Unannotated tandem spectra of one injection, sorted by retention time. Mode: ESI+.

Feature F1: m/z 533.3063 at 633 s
mz <- c(403.2310, 433.4583, 445.3801, 459.3523, 473.2947, 475.2027, 487.4171, 489.1746, 497.3350, 498.3371, 514.4468, 515.3940, 516.3448, 524.8149)
intensity <- c(157, 60, 90, 68, 186, 138, 97, 69, 185, 64, 62, 1000, 242, 260)

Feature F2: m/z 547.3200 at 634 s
mz <- c(389.3610, 417.2597, 433.3036, 459.3703, 473.2745, 487.4354, 489.2764, 503.2974, 511.4194, 512.3501, 528.8312, 529.4988, 530.3591, 538.5177)
intensity <- c(79, 235, 136, 108, 123, 252, 270, 165, 145, 156, 376, 1000, 516, 103)

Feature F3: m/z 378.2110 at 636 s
mz <- c(97.0465, 99.0529, 101.0605, 111.0712, 113.1018, 115.1124, 123.1384, 141.1093, 157.0322, 248.1217, 318.1835, 343.1753, 360.3222, 361.1566)
intensity <- c(389, 550, 207, 302, 369, 394, 193, 199, 480, 379, 218, 217, 762, 1000)

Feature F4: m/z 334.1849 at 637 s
mz <- c(97.1160, 99.0888, 101.0926, 109.0006, 113.0263, 123.1056, 157.1295, 167.1830, 169.0349, 171.1699, 215.0924, 299.2096, 316.2205, 317.1812)
intensity <- c(187, 106, 259, 110, 137, 95, 154, 108, 168, 158, 107, 238, 503, 1000)

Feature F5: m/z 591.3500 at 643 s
mz <- c(461.3833, 503.4344, 515.4479, 517.3912, 531.3504, 533.3993, 545.3544, 547.4568, 555.4564, 556.3564, 572.6874, 573.5054, 574.5133, 582.5405)
intensity <- c(214, 119, 100, 107, 304, 268, 115, 148, 125, 115, 235, 1000, 512, 94)

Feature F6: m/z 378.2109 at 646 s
mz <- c(97.0433, 99.0254, 111.1477, 113.0273, 115.0060, 123.1056, 141.1121, 155.1174, 157.0612, 248.1239, 318.1776, 343.2166, 360.2140, 361.1760)
intensity <- c(433, 575, 167, 409, 589, 435, 260, 178, 422, 383, 198, 188, 1000, 876)

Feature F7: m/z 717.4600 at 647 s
mz <- c(191.1556, 410.1530, 532.1097, 588.3389, 643.2184, 644.3456, 699.4604, 700.4222)
intensity <- c(70, 22, 61, 26, 20, 247, 114, 1000)

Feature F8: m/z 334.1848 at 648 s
mz <- c(97.0938, 99.0968, 101.1100, 109.0745, 113.1431, 115.0559, 149.1617, 171.1294, 204.2349, 215.2550, 274.2210, 299.2164, 316.1955, 317.1770)
intensity <- c(228, 92, 217, 99, 154, 182, 92, 235, 91, 140, 114, 271, 634, 1000)

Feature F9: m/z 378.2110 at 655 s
mz <- c(97.0332, 99.0578, 101.1117, 111.0708, 113.0801, 115.1236, 123.1261, 141.1017, 157.0805, 248.2300, 318.2230, 343.2296, 360.2656, 361.1460)
intensity <- c(407, 789, 294, 167, 441, 477, 303, 298, 459, 319, 261, 299, 1000, 800)

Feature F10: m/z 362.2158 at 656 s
mz <- c(95.0777, 97.0558, 99.0230, 101.0552, 111.1096, 113.0173, 115.1433, 123.1559, 157.1130, 232.1191, 302.2470, 344.3847, 345.1696, 362.2137)
intensity <- c(61, 179, 244, 111, 71, 176, 92, 63, 89, 58, 62, 288, 1000, 872)

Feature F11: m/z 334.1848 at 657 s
mz <- c(97.0801, 99.1148, 101.1255, 109.0602, 113.0923, 115.1314, 149.1040, 167.1008, 169.1455, 171.1641, 215.2152, 299.3009, 316.2389, 317.2653)
intensity <- c(248, 116, 139, 143, 239, 178, 106, 125, 157, 159, 98, 166, 375, 1000)

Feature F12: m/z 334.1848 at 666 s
mz <- c(97.1323, 99.1133, 101.1286, 109.1225, 113.0676, 149.1494, 157.0148, 167.1800, 169.1517, 171.1382, 274.1649, 299.2868, 316.2680, 317.2262)
intensity <- c(264, 185, 298, 134, 301, 141, 116, 170, 294, 312, 108, 195, 831, 1000)

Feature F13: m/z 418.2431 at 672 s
mz <- c(123.0770, 127.1491, 177.1262, 195.0746, 275.0031, 331.3857, 359.1269, 363.2649, 373.3122, 375.2981, 383.2882, 400.4383, 401.2823, 402.1702)
intensity <- c(91, 69, 57, 121, 56, 66, 176, 155, 78, 98, 141, 80, 1000, 253)

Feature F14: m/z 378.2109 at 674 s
mz <- c(97.1306, 99.1229, 101.1367, 111.0983, 115.0289, 123.1143, 155.1685, 157.0422, 248.0594, 318.2329, 342.3123, 343.2672, 360.2390, 361.2036)
intensity <- c(353, 486, 237, 328, 555, 274, 159, 295, 445, 202, 167, 209, 697, 1000)

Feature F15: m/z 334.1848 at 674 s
mz <- c(97.0418, 99.1376, 101.0877, 109.1231, 113.0904, 115.1484, 149.0763, 157.1981, 169.1779, 171.0695, 215.1506, 299.1979, 316.2868, 317.1800)
intensity <- c(212, 151, 156, 148, 190, 177, 196, 145, 277, 267, 148, 241, 512, 1000)

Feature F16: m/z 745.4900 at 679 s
mz <- c(123.0410, 143.0385, 146.0038, 163.1113, 181.0837, 184.0729, 195.0990, 209.0784, 219.1738, 253.1026, 267.1238, 309.1656, 325.1615, 364.7475)
intensity <- c(97, 28, 29, 66, 64, 1000, 85, 35, 867, 42, 36, 30, 30, 28)

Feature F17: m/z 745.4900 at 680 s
mz <- c(183.9461, 203.1177, 219.1212, 383.1276, 587.1770, 615.2654, 657.3126, 671.6716, 672.4601, 685.4502, 687.3796, 726.8259, 727.7125, 728.4962)
intensity <- c(27, 56, 1000, 25, 28, 89, 32, 49, 111, 92, 51, 44, 273, 393)

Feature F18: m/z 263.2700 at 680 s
mz <- c(104.9917, 109.1007, 123.0800, 132.1379, 137.0957, 203.1058, 205.0841, 205.1212, 217.1213, 217.1580, 245.1160, 245.1527, 245.1891, 245.2254)
intensity <- c(36, 26, 39, 1000, 31, 33, 27, 22, 23, 31, 35, 70, 25, 34)

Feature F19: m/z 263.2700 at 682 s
mz <- c(132.1408, 146.1817, 205.2260, 217.1610, 221.0844, 245.1905)
intensity <- c(1000, 28, 23, 30, 21, 257)

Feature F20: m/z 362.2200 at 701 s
mz <- c(97.0363, 99.0897, 101.0886, 111.0419, 113.0613, 137.1594, 139.0607, 157.0273, 181.2075, 232.0965, 302.1947, 327.2572, 344.2980, 345.1944)
intensity <- c(150, 131, 73, 64, 134, 50, 48, 108, 47, 76, 59, 117, 301, 1000)

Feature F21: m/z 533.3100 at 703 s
mz <- c(97.0643, 99.0434, 101.0596, 121.1006, 123.0411, 123.0801, 133.0858, 197.0787, 211.0944, 255.1186, 474.8697, 497.4376, 515.4449, 533.3154)
intensity <- c(418, 384, 334, 330, 622, 371, 592, 358, 319, 505, 312, 362, 537, 1000)

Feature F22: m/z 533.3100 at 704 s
mz <- c(343.1794, 403.2023, 445.3739, 457.3721, 473.2061, 475.1519, 487.3235, 489.3084, 497.4289, 498.2442, 514.7192, 515.4019, 516.2885, 524.8348)
intensity <- c(91, 221, 166, 96, 359, 246, 150, 98, 237, 142, 171, 1000, 397, 524)

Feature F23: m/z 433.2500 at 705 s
mz <- c(123.1424, 127.1095, 321.0166, 333.2704, 345.0932, 373.1221, 375.2072, 387.3508, 389.1719, 397.2000, 398.2487, 414.2839, 415.3143, 416.2287)
intensity <- c(77, 83, 114, 78, 142, 224, 182, 102, 104, 181, 110, 88, 1000, 827)

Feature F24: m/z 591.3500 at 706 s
mz <- c(403.2829, 419.2859, 461.2351, 475.2303, 503.3557, 529.6002, 531.4457, 533.4369, 545.1464, 547.4542, 555.4366, 572.7648, 573.4676, 574.4044)
intensity <- c(102, 85, 340, 116, 159, 90, 333, 318, 82, 175, 125, 221, 1000, 533)

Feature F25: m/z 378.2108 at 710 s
mz <- c(99.1008, 101.0882, 111.0778, 113.0938, 115.0191, 123.1228, 141.0887, 157.0469, 248.1421, 318.3276, 343.2462, 359.4008, 360.3556, 361.2206)
intensity <- c(662, 271, 289, 452, 355, 264, 312, 561, 250, 233, 243, 236, 1000, 720)

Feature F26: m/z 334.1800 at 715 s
mz <- c(97.0828, 99.1300, 101.0550, 109.0758, 111.1513, 113.1151, 115.0958, 123.1112, 157.1181, 169.1191, 171.1993, 299.1937, 316.2657, 317.1606)
intensity <- c(229, 142, 369, 139, 179, 176, 289, 152, 153, 284, 202, 145, 780, 1000)

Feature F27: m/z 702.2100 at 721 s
mz <- c(223.0629, 281.0500, 285.0070, 297.0869, 299.0605, 341.0168, 355.0692, 359.0281, 371.0992, 379.0905, 418.2661, 429.0886, 614.0295, 655.3767)
intensity <- c(238, 177, 86, 65, 136, 244, 1000, 172, 133, 39, 38, 249, 38, 55)

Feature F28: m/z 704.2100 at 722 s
mz <- c(223.0346, 297.1087, 299.1339, 357.0497, 371.1177, 372.0959, 373.1106, 431.0851, 445.0895, 446.0801, 447.1142, 667.9293, 669.0842, 687.2434)
intensity <- c(135, 80, 101, 84, 135, 109, 191, 182, 219, 158, 469, 93, 1000, 78)

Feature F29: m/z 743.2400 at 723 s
mz <- c(309.2422, 383.1741, 425.2987, 453.3480, 499.3330, 613.4582, 655.3141, 682.9772, 683.6005, 685.5833, 699.6036, 724.8715, 725.6127, 726.6461)
intensity <- c(212, 201, 272, 210, 258, 898, 210, 255, 478, 276, 285, 490, 1000, 417)

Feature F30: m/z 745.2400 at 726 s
mz <- c(311.2288, 383.2903, 441.2465, 487.2783, 515.3176, 557.3848, 613.3865, 615.4086, 645.5125, 657.5013, 685.4262, 726.6837, 727.5286, 728.5365)
intensity <- c(250, 217, 214, 195, 183, 253, 257, 545, 162, 178, 455, 304, 1000, 531)

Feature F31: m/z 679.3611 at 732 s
mz <- c(434.6908, 461.4775, 479.3587, 549.4090, 589.5078, 605.4432, 619.6684, 621.3820, 644.2287, 652.9772, 660.7905, 661.5331, 662.5443, 670.9700)
intensity <- c(340, 241, 275, 402, 287, 357, 401, 426, 250, 252, 260, 1000, 621, 367)

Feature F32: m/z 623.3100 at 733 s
mz <- c(147.1167, 148.1200, 189.1635, 244.9969, 295.1087, 296.1122, 321.0275, 377.0903, 378.0942, 433.1531, 434.1564, 435.1590, 566.2486, 623.3154)
intensity <- c(64, 33, 22, 56, 31, 26, 28, 58, 60, 346, 536, 110, 25, 1000)

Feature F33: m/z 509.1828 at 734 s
mz <- c(223.0651, 279.1294, 397.1003, 453.1137, 453.7951)
intensity <- c(111, 83, 41, 1000, 23)

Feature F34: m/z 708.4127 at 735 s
mz <- c(309.1672, 390.0894, 576.3250, 621.3978, 622.2701, 631.3298, 632.4081, 647.6772, 648.5909, 664.8398, 670.4453, 689.3485, 690.7421, 691.5165)
intensity <- c(59, 54, 56, 1000, 48, 64, 93, 82, 75, 103, 56, 63, 145, 247)

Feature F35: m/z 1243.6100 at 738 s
mz <- c(509.2293, 565.3307, 566.1511, 621.3148, 622.3554, 623.3472)
intensity <- c(38, 27, 24, 617, 1000, 649)

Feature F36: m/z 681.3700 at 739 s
mz <- c(262.3180, 493.2410, 500.4906, 549.3681, 551.2997, 583.1918, 605.6123, 620.6721, 621.4012, 622.3610, 625.3597, 639.2530, 663.5003, 673.0192)
intensity <- c(47, 52, 131, 40, 47, 37, 39, 75, 309, 1000, 97, 193, 105, 36)

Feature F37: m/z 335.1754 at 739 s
mz <- c(193.1016, 205.0872, 213.1432, 215.1422, 223.0603, 243.1756, 253.2011, 255.2457, 271.2020, 277.1257, 279.0589, 281.0940, 317.2106, 335.1761)
intensity <- c(14, 12, 14, 25, 72, 145, 10, 11, 102, 43, 376, 28, 18, 1000)

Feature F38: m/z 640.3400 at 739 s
mz <- c(283.2943, 387.3267, 388.2263, 410.4012, 433.1834, 434.2893, 528.2208, 580.2987, 583.2169, 584.3454, 605.4988, 612.5159, 622.5209, 623.4586)
intensity <- c(69, 41, 101, 44, 219, 365, 72, 46, 80, 529, 56, 40, 188, 1000)

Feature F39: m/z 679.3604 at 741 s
mz <- c(283.0897, 293.0530, 367.1499, 399.4272, 467.3568, 565.4138, 577.1874, 587.7639, 619.6923, 623.0728, 629.7557, 633.7425, 661.6051, 679.3673)
intensity <- c(388, 187, 151, 249, 121, 209, 311, 395, 548, 220, 194, 269, 721, 1000)

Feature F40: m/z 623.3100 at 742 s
mz <- c(147.1166, 148.1200, 189.1633, 244.9968, 295.1086, 296.1122, 321.0280, 377.0905, 378.0943, 433.1530, 434.1564, 435.1589, 566.2493, 623.3153)
intensity <- c(60, 32, 22, 57, 23, 26, 23, 59, 51, 311, 477, 122, 27, 1000)

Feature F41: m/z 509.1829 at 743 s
mz <- c(223.0360, 279.1064, 397.0560, 453.0930, 453.7091)
intensity <- c(120, 83, 44, 1000, 39)

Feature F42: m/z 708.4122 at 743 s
mz <- c(225.2604, 343.4185, 405.3503, 493.8507, 507.7488, 524.3620, 536.5222, 538.2123, 587.4200, 621.3728, 649.5538, 673.1686, 690.3914, 691.4755)
intensity <- c(161, 116, 189, 142, 134, 119, 139, 122, 157, 1000, 158, 236, 222, 178)

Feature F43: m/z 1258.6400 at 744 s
mz <- c(350.0799, 581.3397, 596.8781, 807.6344, 841.4644, 866.3581, 919.3518, 947.7028, 1002.4659, 1017.0672, 1021.6116, 1197.8888, 1214.7692, 1241.6154)
intensity <- c(395, 356, 434, 293, 390, 967, 446, 294, 379, 354, 442, 493, 1000, 697)

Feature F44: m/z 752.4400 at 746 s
mz <- c(453.3010, 508.3477, 579.1379, 621.4524, 622.3510, 664.4423, 676.3080, 691.5699, 692.5505, 694.2177, 708.6275, 717.4219, 734.5639, 735.6033)
intensity <- c(170, 151, 169, 242, 230, 139, 179, 130, 364, 193, 195, 192, 1000, 512)

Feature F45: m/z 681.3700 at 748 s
mz <- c(123.0412, 137.0575, 179.1036, 221.1146, 237.1106, 262.2520, 263.2562, 270.2609, 323.1449, 379.1696, 429.2957, 622.3118, 674.1509, 678.8111)
intensity <- c(109, 77, 55, 72, 76, 1000, 289, 66, 70, 76, 61, 76, 54, 74)

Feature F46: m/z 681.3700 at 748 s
mz <- c(262.2492, 379.0688, 500.5200, 501.5108, 518.4434, 519.5861, 551.3683, 593.3466, 607.3224, 621.2706, 622.3011, 623.4654, 663.4979, 673.0812)
intensity <- c(503, 253, 1000, 447, 412, 297, 585, 375, 291, 669, 473, 441, 861, 360)

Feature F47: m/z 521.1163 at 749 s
mz <- c(223.0689, 280.9505, 297.0462, 298.9522, 366.4213, 433.3540, 460.6908, 461.3828, 463.3670, 477.1579, 485.1403, 502.4948, 503.4042, 504.3250)
intensity <- c(207, 326, 159, 175, 124, 40, 50, 70, 41, 47, 44, 920, 1000, 177)

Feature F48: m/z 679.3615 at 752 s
mz <- c(363.2611, 407.2250, 419.3253, 435.2819, 449.2614, 491.4166, 549.2730, 565.3821, 591.4046, 619.4658, 621.2708, 643.4137, 661.3837, 662.5269)
intensity <- c(155, 168, 182, 191, 172, 202, 431, 175, 231, 418, 410, 162, 1000, 723)

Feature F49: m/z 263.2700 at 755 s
mz <- c(104.9918, 123.0801, 132.1378, 137.0957, 203.1060, 217.1577, 245.1167, 245.1527, 245.1889, 245.2257)
intensity <- c(103, 31, 1000, 24, 27, 24, 35, 70, 31, 36)

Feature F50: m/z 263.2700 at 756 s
mz <- c(132.1105, 146.1472, 203.0865, 205.1074, 217.1960, 245.1598)
intensity <- c(1000, 37, 29, 22, 24, 233)

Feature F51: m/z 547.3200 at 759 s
mz <- c(295.2803, 309.3216, 417.1465, 459.2262, 471.4001, 485.4923, 487.3433, 489.2354, 501.4486, 503.2156, 511.2144, 512.2590, 529.3160, 530.3079)
intensity <- c(76, 63, 284, 127, 67, 59, 193, 179, 108, 70, 61, 125, 1000, 413)

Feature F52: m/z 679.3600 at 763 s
mz <- c(489.4061, 491.1000, 549.4148, 565.2626, 575.2329, 591.2216, 605.3972, 619.3052, 621.4086, 623.4122, 635.2908, 660.8333, 661.4981, 662.4783)
intensity <- c(157, 256, 448, 173, 158, 157, 186, 449, 314, 160, 189, 306, 1000, 863)

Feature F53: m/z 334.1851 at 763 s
mz <- c(97.1080, 101.1403, 109.1328, 113.0546, 115.1338, 131.0691, 157.0483, 167.1541, 169.0931, 171.1306, 215.1337, 274.1452, 316.1257, 317.1267)
intensity <- c(361, 270, 194, 216, 218, 167, 248, 142, 210, 274, 188, 185, 620, 1000)

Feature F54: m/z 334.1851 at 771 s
mz <- c(97.0470, 99.1037, 101.1081, 109.1307, 115.0919, 123.0250, 149.0241, 167.1051, 169.1584, 171.1059, 274.1404, 299.1996, 316.2581, 317.1995)
intensity <- c(312, 226, 363, 196, 215, 199, 196, 231, 206, 200, 233, 254, 898, 1000)

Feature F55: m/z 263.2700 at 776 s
mz <- c(104.9918, 109.1009, 123.0802, 132.1380, 137.0955, 203.1064, 217.1584, 245.1163, 245.1529, 245.1890, 245.2261)
intensity <- c(109, 24, 29, 1000, 24, 23, 29, 32, 77, 24, 37)

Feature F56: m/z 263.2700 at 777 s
mz <- c(132.1241, 203.1707, 205.0399, 217.1809, 245.2065)
intensity <- c(1000, 28, 30, 26, 210)

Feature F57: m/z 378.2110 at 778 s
mz <- c(97.0573, 99.0058, 101.1049, 111.1134, 113.0488, 114.9622, 141.0943, 157.1160, 248.1562, 318.1648, 342.1455, 343.1795, 360.2516, 361.1945)
intensity <- c(390, 579, 352, 409, 352, 525, 353, 368, 399, 247, 204, 282, 1000, 905)

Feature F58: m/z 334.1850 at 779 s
mz <- c(101.0581, 123.1107, 149.0470, 155.1786, 157.1280, 167.0859, 169.1138, 171.0384, 187.1976, 215.1499, 298.0978, 299.2506, 316.2323, 317.2112)
intensity <- c(301, 135, 134, 131, 254, 181, 301, 214, 138, 143, 136, 180, 876, 1000)

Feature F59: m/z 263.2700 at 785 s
mz <- c(104.9919, 123.0799, 132.1379, 137.0958, 203.1063, 217.1216, 217.1578, 245.1162, 245.1524, 245.1894, 245.2251)
intensity <- c(95, 28, 1000, 23, 20, 22, 23, 39, 63, 24, 38)

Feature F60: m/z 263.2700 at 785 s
mz <- c(123.0974, 132.1014, 146.1045, 203.2318, 205.2429, 217.2162, 245.1723)
intensity <- c(21, 1000, 26, 21, 22, 22, 211)

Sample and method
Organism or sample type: Homo sapiens
MS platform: LTQ Velos ETD
Method: LC-MS/MS lipidomics positive mode
Clinical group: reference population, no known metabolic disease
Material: blood plasma
Project: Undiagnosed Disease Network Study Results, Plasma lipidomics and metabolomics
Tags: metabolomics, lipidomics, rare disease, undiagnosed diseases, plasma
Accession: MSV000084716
